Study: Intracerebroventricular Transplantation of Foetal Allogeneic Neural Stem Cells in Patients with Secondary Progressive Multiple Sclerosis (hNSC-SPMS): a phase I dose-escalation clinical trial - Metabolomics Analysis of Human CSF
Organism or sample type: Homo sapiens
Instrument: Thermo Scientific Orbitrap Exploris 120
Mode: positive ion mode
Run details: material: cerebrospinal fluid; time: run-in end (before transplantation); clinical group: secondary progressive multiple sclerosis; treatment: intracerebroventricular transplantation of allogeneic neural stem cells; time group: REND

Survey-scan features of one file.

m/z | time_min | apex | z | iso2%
188.1280 | 0.71 | 5.0e5 | - | -
176.1280 | 0.71 | 4.7e5 | - | -
349.0616 | 0.71 | 4.5e5 | - | -
314.0845 | 0.71 | 4.5e5 | - | -
137.0458 | 0.71 | 4.2e5 | - | -
417.0614 | 0.71 | 4.2e5 | - | -
405.0491 | 0.71 | 3.8e5 | - | -
172.1331 | 0.71 | 3.6e5 | - | -
143.0815 | 0.71 | 3.3e5 | - | -
257.0743 | 0.71 | 3.3e5 | - | -
274.0920 | 0.71 | 3.3e5 | - | -
170.0389 | 0.71 | 3.0e5 | - | -
194.1175 | 0.71 | 2.9e5 | - | -
212.1029 | 0.71 | 2.9e5 | - | -
224.1280 | 0.71 | 2.7e5 | - | -
158.1175 | 0.71 | 2.6e5 | - | -
427.0311 | 0.71 | 2.3e5 | - | -
310.1132 | 0.71 | 2.2e5 | - | -
152.0473 | 0.71 | 2.0e5 | - | -
125.0710 | 0.71 | 2.0e5 | - | -
289.0406 | 0.71 | 1.9e5 | - | -
274.9540 | 0.71 | 1.9e5 | - | -
246.0906 | 0.71 | 1.7e5 | - | -
174.1124 | 0.71 | 1.7e5 | - | -
259.9833 | 0.71 | 1.7e5 | - | -
163.1229 | 0.71 | 1.6e5 | - | -
178.0861 | 0.71 | 1.5e5 | - | -
131.1180 | 0.71 | 1.5e5 | - | -
184.0580 | 0.71 | 1.4e5 | - | -
190.0710 | 0.71 | 1.0e5 | - | -
292.1027 | 0.71 | 9.5e4 | - | -
252.9720 | 0.71 | 7.8e5 | - | -
159.0277 | 0.71 | 7.6e5 | - | -
232.1542 | 0.71 | 7.4e5 | - | -
245.0767 | 0.71 | 6.7e5 | - | -
148.0604 | 0.71 | 5.6e5 | - | -
183.0739 | 0.71 | 5.5e5 | - | -
148.0427 | 0.71 | 4.9e5 | - | -
153.0658 | 0.71 | 3.9e5 | - | -
278.1246 | 0.71 | 3.8e5 | - | -
148.9821 | 0.71 | 3.7e5 | - | -
242.9820 | 0.71 | 3.5e5 | - | -
291.0699 | 0.71 | 3.4e5 | - | -
212.9994 | 0.71 | 3.3e5 | - | -
174.0136 | 0.71 | 3.1e5 | - | -
151.0965 | 0.71 | 2.8e5 | - | -
148.0968 | 0.71 | 2.6e5 | - | -
189.0733 | 0.71 | 2.6e5 | - | -
113.0347 | 0.71 | 2.3e5 | - | -
185.0323 | 0.71 | 2.3e5 | - | -
268.1039 | 0.71 | 2.2e5 | - | -
295.0593 | 0.71 | 2.0e5 | - | -
106.0500 | 0.71 | 1.9e5 | - | -
115.0503 | 0.71 | 1.9e5 | - | -
94.0652 | 0.71 | 1.9e5 | - | -
102.1279 | 0.71 | 1.9e5 | - | -
136.0757 | 0.71 | 1.8e5 | - | -
175.0477 | 0.71 | 1.7e5 | - | -
159.1128 | 0.71 | 1.7e5 | - | -
231.9723 | 0.71 | 1.6e5 | - | -
231.0839 | 0.71 | 1.4e5 | - | -
133.0496 | 0.71 | 1.3e5 | - | -
193.0970 | 0.71 | 1.3e5 | - | -
263.0163 | 0.71 | 1.2e5 | - | -
212.0429 | 0.71 | 1.2e5 | - | -
142.0863 | 0.71 | 1.1e5 | - | -
158.1539 | 0.71 | 1.1e5 | - | -
126.0551 | 0.71 | 1.0e5 | - | -
277.0319 | 0.71 | 9.4e4 | - | -
667.1770 | 0.71 | 8.5e4 | - | -
79.0212 | 0.71 | 8.4e4 | - | -
108.0809 | 0.71 | 8.1e4 | - | -
152.0705 | 0.71 | 7.9e4 | - | -
213.0756 | 0.71 | 7.5e4 | - | -
135.0029 | 0.71 | 5.7e5 | - | -
100.0759 | 0.71 | 4.6e5 | - | -
250.0379 | 0.71 | 4.6e5 | - | -
102.0551 | 0.71 | 3.0e5 | - | -
170.0245 | 0.71 | 1.4e5 | - | -
256.2635 | 0.71 | 1.3e5 | - | -
260.1063 | 0.71 | 1.3e5 | - | -
129.0547 | 0.71 | 1.2e5 | - | -
146.0812 | 0.71 | 1.2e5 | - | -
180.0688 | 0.71 | 1.1e5 | - | -
355.0699 | 0.71 | 1.1e5 | - | -
285.2424 | 0.71 | 1.0e5 | - | -
273.0969 | 0.71 | 1.0e5 | - | -
143.0339 | 0.71 | 1.0e5 | - | -
96.0445 | 0.71 | 8.9e4 | - | -
132.9873 | 0.72 | 5.2e5 | - | -
343.2116 | 0.72 | 2.7e5 | - | -
210.0501 | 0.72 | 1.7e5 | - | -
249.0457 | 0.72 | 1.4e5 | - | -
151.0352 | 0.72 | 1.1e5 | - | -
218.9197 | 0.72 | 8.6e4 | - | -
594.1583 | 0.72 | 7.9e4 | - | -
158.0811 | 0.72 | 7.0e4 | - | -
98.9190 | 0.72 | 4.9e4 | - | -
308.8787 | 0.72 | 4.7e4 | - | -
329.1596 | 0.72 | 5.6e5 | 1 | -
